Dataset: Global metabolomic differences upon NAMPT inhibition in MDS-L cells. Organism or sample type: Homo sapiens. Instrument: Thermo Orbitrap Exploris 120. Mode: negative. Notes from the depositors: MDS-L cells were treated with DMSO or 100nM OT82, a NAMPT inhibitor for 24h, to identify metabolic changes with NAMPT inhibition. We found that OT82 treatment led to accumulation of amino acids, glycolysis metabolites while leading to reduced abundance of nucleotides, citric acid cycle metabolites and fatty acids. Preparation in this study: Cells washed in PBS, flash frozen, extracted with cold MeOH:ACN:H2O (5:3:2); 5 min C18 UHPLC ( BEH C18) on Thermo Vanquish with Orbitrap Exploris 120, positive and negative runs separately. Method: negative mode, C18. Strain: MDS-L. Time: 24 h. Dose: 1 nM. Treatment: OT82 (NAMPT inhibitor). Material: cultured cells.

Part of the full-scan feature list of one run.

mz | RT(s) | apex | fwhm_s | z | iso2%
169.834 | 119 | 6.6e4 | 7 | - | -
427.198 | 119 | 6.5e4 | 9 | - | -
279.124 | 119 | 5.6e4 | 4 | - | -
130.087 | 119 | 5.0e4 | 6 | - | -
201.113 | 119 | 4.9e4 | 6 | - | -
461.239 | 119 | 4.9e4 | 4 | - | -
197.082 | 119 | 4.2e4 | 4 | - | -
415.197 | 119 | 1.6e5 | 3 | - | -
529.305 | 119 | 1.2e5 | 2 | - | -
573.330 | 119 | 8.5e4 | 2 | - | -
208.105 | 119 | 7.7e4 | 11 | - | -
191.108 | 119 | 6.1e4 | 2 | - | -
503.108 | 119 | 5.1e4 | 3 | - | -
449.276 | 119 | 4.5e4 | 2 | - | -
239.095 | 119 | 4.3e4 | 3 | - | -
463.291 | 119 | 8.9e4 | 1 | - | -
104.954 | 119 | 7.2e4 | 3 | - | -
471.224 | 119 | 6.8e4 | 6 | - | -
395.239 | 119 | 5.1e4 | 7 | - | -
183.103 | 119 | 4.5e4 | 2 | - | -
411.202 | 119 | 4.3e4 | 9 | - | -
521.219 | 119 | 4.2e4 | 3 | - | -
428.311 | 119 | 4.2e4 | 4 | - | -
291.007 | 119 | 4.2e4 | 4 | - | -
397.158 | 120 | 1.2e5 | 2 | - | -
421.203 | 120 | 1.2e5 | 2 | - | -
580.362 | 120 | 1.2e5 | 4 | - | -
236.105 | 120 | 7.7e4 | 1 | - | -
281.139 | 120 | 6.5e4 | 8 | - | -
308.198 | 120 | 5.1e4 | 3 | - | -
599.320 | 120 | 3.0e5 | 2 | 1 | -
422.328 | 120 | 2.8e5 | 14 | - | -
653.301 | 120 | 1.5e5 | 2 | - | -
221.155 | 120 | 5.5e4 | 2 | - | -
353.160 | 120 | 5.4e4 | 11 | - | -
390.141 | 120 | 4.6e4 | 4 | - | -
121.944 | 120 | 4.1e4 | 5 | - | -
437.347 | 120 | 2.4e5 | 14 | - | -
136.863 | 120 | 1.3e5 | 5 | - | -
409.236 | 120 | 7.8e4 | 2 | - | -
216.830 | 120 | 6.8e4 | 7 | - | -
303.145 | 120 | 4.0e4 | 3 | - | -
275.114 | 120 | 4.0e4 | 2 | - | -
669.297 | 120 | 2.5e5 | 2 | - | -
214.833 | 120 | 2.0e5 | 7 | - | -
357.192 | 120 | 1.4e5 | 9 | - | -
412.299 | 120 | 1.1e5 | 11 | - | -
452.278 | 120 | 9.4e4 | 4 | - | -
291.160 | 120 | 8.5e4 | 3 | - | -
231.124 | 120 | 6.0e4 | 1 | - | -
404.156 | 120 | 5.3e4 | 3 | - | -
443.229 | 120 | 5.0e4 | 4 | - | -
330.292 | 120 | 3.7e4 | 2 | - | -
463.265 | 121 | 2.1e5 | 5 | - | -
95.025 | 121 | 5.6e4 | 7 | - | -
405.250 | 121 | 4.9e4 | 5 | - | -
289.166 | 121 | 4.9e4 | 2 | - | -
165.056 | 121 | 2.4e5 | 2 | - | -
212.835 | 121 | 1.9e5 | 8 | - | -
435.252 | 121 | 9.7e4 | 2 | - | -
387.239 | 121 | 7.5e4 | 8 | - | -
319.176 | 121 | 3.7e4 | 2 | - | -
152.035 | 121 | 1.5e5 | 4 | - | -
353.215 | 121 | 1.4e5 | 4 | - | -
180.957 | 121 | 1.4e5 | 8 | - | -
528.310 | 121 | 1.2e5 | 3 | - | -
227.794 | 121 | 7.5e4 | 5 | - | -
182.955 | 121 | 6.5e4 | 6 | - | -
307.201 | 121 | 4.7e4 | 1 | - | -
321.211 | 121 | 2.8e5 | 2 | - | -
425.258 | 121 | 2.7e5 | 2 | 1 | -
225.796 | 121 | 2.2e5 | 7 | - | -
175.076 | 121 | 1.2e5 | 3 | - | -
463.767 | 121 | 1.0e5 | 5 | - | -
305.082 | 121 | 7.5e4 | 2 | - | -
351.221 | 122 | 1.6e5 | 2 | - | -
389.237 | 122 | 7.5e4 | 15 | - | -
470.287 | 122 | 7.0e4 | 2 | - | -
782.497 | 122 | 6.1e4 | 8 | - | -
163.076 | 122 | 3.5e5 | 4 | - | -
147.947 | 122 | 3.2e5 | 11 | - | -
513.310 | 122 | 8.5e4 | 3 | - | -
384.176 | 122 | 6.4e4 | 5 | - | -
506.289 | 122 | 6.3e4 | 2 | - | -
481.246 | 122 | 6.2e4 | 5 | - | -
134.047 | 122 | 5.8e4 | 4 | - | -
441.213 | 122 | 5.1e4 | 5 | - | -
221.801 | 122 | 3.5e5 | 8 | - | -
347.094 | 122 | 1.2e5 | 13 | - | -
103.957 | 122 | 1.2e5 | 11 | - | -
143.021 | 122 | 5.3e4 | 12 | - | -
187.061 | 122 | 4.4e4 | 2 | - | -
168.030 | 122 | 4.3e4 | 1 | - | -
223.798 | 122 | 3.7e5 | 8 | - | -
136.863 | 122 | 1.5e5 | 2 | - | -
120.032 | 122 | 1.4e5 | 66 | - | -
395.247 | 122 | 1.2e5 | 2 | - | -
211.127 | 122 | 9.5e4 | 17 | - | -
814.560 | 122 | 8.9e4 | 11 | - | -
191.071 | 122 | 6.3e4 | 5 | - | -
345.228 | 122 | 6.2e4 | 5 | - | -
385.223 | 122 | 6.0e4 | 4 | - | -
265.093 | 122 | 5.2e4 | 1 | - | -
435.224 | 122 | 5.2e4 | 3 | - | -
487.255 | 122 | 5.0e4 | 6 | - | -
271.155 | 122 | 4.6e4 | 5 | - | -
208.062 | 123 | 3.0e5 | 2 | - | -
329.233 | 123 | 2.7e5 | 2 | - | -
389.274 | 123 | 1.9e5 | 4 | - | -
311.117 | 123 | 1.9e5 | 14 | - | -
297.047 | 123 | 1.6e5 | 2 | - | -
403.270 | 123 | 9.6e4 | 1 | - | -
787.533 | 123 | 8.7e4 | 13 | - | -
236.879 | 123 | 8.7e4 | 8 | - | -
503.108 | 123 | 6.3e4 | 2 | - | -
273.171 | 123 | 6.2e4 | 1 | - | -
243.087 | 123 | 5.6e4 | 2 | - | -
883.534 | 123 | 5.3e4 | 5 | - | -
448.167 | 123 | 5.1e4 | 1 | - | -
98.907 | 123 | 4.1e4 | 2 | - | -
75.009 | 123 | 4.0e4 | 2 | - | -
166.051 | 123 | 1.5e5 | 4 | - | -
827.564 | 123 | 1.1e5 | 9 | - | -
156.912 | 123 | 8.4e4 | 11 | - | -
325.166 | 123 | 7.7e4 | 6 | - | -
239.093 | 123 | 5.5e4 | 2 | - | -
373.135 | 123 | 5.0e4 | 3 | - | -
455.229 | 123 | 4.4e4 | 3 | - | -
287.187 | 123 | 4.1e4 | 2 | - | -
449.249 | 123 | 3.8e5 | 2 | 2 | -
177.056 | 123 | 1.2e5 | 3 | - | -
871.690 | 123 | 9.4e4 | 12 | - | -
573.365 | 123 | 7.6e4 | 1 | - | -
223.028 | 123 | 6.3e4 | 2 | - | -
365.088 | 123 | 6.1e4 | 2 | - | -
464.375 | 123 | 4.9e4 | 4 | - | -
251.114 | 123 | 4.5e4 | 2 | - | -
387.294 | 123 | 3.9e4 | 1 | - | -
229.181 | 124 | 3.0e5 | 2 | - | -
478.294 | 124 | 2.8e5 | 3 | 1 | -
482.255 | 124 | 2.3e5 | 3 | 2 | -
136.863 | 124 | 1.3e5 | 5 | - | -
245.845 | 124 | 1.2e5 | 6 | - | -
329.197 | 124 | 1.0e5 | 2 | - | -
105.955 | 124 | 6.6e4 | 8 | - | -
868.606 | 124 | 6.5e4 | 9 | - | -
355.213 | 124 | 5.5e4 | 2 | - | -
361.187 | 124 | 5.2e4 | 6 | - | -
161.914 | 124 | 5.2e4 | 2 | - | -
383.208 | 124 | 4.9e4 | 4 | - | -
183.103 | 124 | 4.7e4 | 1 | - | -
89.941 | 124 | 4.5e4 | 2 | - | -
297.244 | 124 | 4.3e4 | 3 | - | -
760.513 | 124 | 3.8e5 | 14 | 1 | -
215.051 | 124 | 1.9e5 | 2 | - | -
452.365 | 124 | 1.0e5 | 12 | - | -
457.245 | 124 | 8.7e4 | 8 | - | -
385.187 | 124 | 5.4e4 | 2 | - | -
225.150 | 124 | 4.2e4 | 4 | - | -
462.759 | 124 | 1.8e5 | 2 | - | -
149.945 | 124 | 1.7e5 | 10 | - | -
332.174 | 124 | 1.3e5 | 5 | - | -
205.087 | 124 | 8.4e4 | 3 | - | -
349.242 | 124 | 6.8e4 | 1 | - | -
403.234 | 124 | 5.4e4 | 4 | - | -
499.255 | 124 | 5.0e4 | 5 | - | -
225.113 | 124 | 4.9e4 | 4 | - | -
305.176 | 124 | 3.3e5 | 3 | 1 | -
293.175 | 124 | 3.0e5 | 2 | 1 | -
247.843 | 124 | 1.1e5 | 9 | - | -
483.261 | 124 | 7.2e4 | 9 | - | -
802.597 | 124 | 6.6e4 | 4 | - | -
399.239 | 124 | 6.1e4 | 7 | - | -
441.251 | 124 | 6.0e4 | 5 | - | -
199.170 | 124 | 4.5e4 | 1 | - | -
281.176 | 124 | 4.5e4 | 2 | - | -
189.092 | 125 | 1.6e5 | 4 | - | -
185.155 | 125 | 6.9e4 | 5 | - | -
251.165 | 125 | 6.5e4 | 3 | - | -
747.566 | 125 | 6.3e4 | 10 | - | -
461.239 | 125 | 5.5e4 | 3 | - | -
435.234 | 125 | 4.8e4 | 2 | - | -
255.160 | 125 | 4.7e4 | 4 | - | -
129.019 | 125 | 3.9e4 | 3 | - | -
177.092 | 125 | 1.2e5 | 5 | - | -
237.150 | 125 | 7.9e4 | 4 | - | -
357.228 | 125 | 6.6e4 | 5 | - | -
143.021 | 125 | 5.5e4 | 2 | - | -
826.597 | 125 | 5.3e4 | 4 | - | -
462.257 | 125 | 3.4e5 | 2 | - | -
841.579 | 125 | 3.2e5 | 13 | - | -
778.560 | 125 | 2.9e5 | 11 | - | -
786.529 | 125 | 1.9e5 | 11 | - | -
844.608 | 125 | 1.7e5 | 14 | - | -
193.087 | 125 | 1.4e5 | 2 | - | -
387.286 | 125 | 1.3e5 | 2 | - | -
837.548 | 125 | 1.2e5 | 12 | - | -
287.223 | 125 | 1.2e5 | 3 | - | -
585.328 | 125 | 9.4e4 | 2 | - | -
377.258 | 125 | 7.4e4 | 1 | - | -
